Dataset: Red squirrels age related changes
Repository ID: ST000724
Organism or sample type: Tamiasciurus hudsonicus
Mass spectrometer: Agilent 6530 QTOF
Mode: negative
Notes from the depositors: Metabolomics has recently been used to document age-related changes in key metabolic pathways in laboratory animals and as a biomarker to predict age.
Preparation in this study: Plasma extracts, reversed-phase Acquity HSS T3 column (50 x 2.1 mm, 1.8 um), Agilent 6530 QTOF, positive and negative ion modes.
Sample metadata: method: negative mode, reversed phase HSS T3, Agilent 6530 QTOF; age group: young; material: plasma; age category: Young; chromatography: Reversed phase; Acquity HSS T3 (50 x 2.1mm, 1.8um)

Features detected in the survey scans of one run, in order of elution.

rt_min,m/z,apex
0.11,146.944,1.2e3
0.13,164.933,1.2e3
0.23,164.930,1.6e3
0.32,257.820,1.4e3
0.50,257.819,3.4e3
0.50,150.947,1.6e3
0.50,197.808,1.5e3
0.51,148.949,4.0e3
0.51,272.958,1.8e3
0.52,216.937,2.1e3
0.52,242.944,2.0e3
0.53,294.953,6.4e3
0.53,213.085,3.3e3
0.53,104.954,2.1e3
0.53,394.892,1.9e3
0.53,145.097,1.8e3
0.53,378.918,1.6e3
0.53,430.929,4.3e3
0.53,498.917,4.2e3
0.53,630.887,3.2e3
0.53,485.036,3.0e3
0.53,349.060,3.0e3
0.53,417.049,2.8e3
0.53,494.911,2.1e3
0.53,281.072,1.9e3
0.53,582.882,1.6e3
0.53,471.019,1.6e3
0.53,426.925,1.3e3
0.53,446.906,1.2e3
0.54,688.999,4.3e3
0.54,621.011,3.7e3
0.54,553.024,3.4e3
0.54,756.987,3.1e3
0.54,824.973,2.6e3
0.54,892.956,2.2e3
0.54,606.996,2.1e3
0.54,674.979,2.0e3
0.54,742.966,1.7e3
0.54,779.862,1.4e3
0.54,815.856,1.4e3
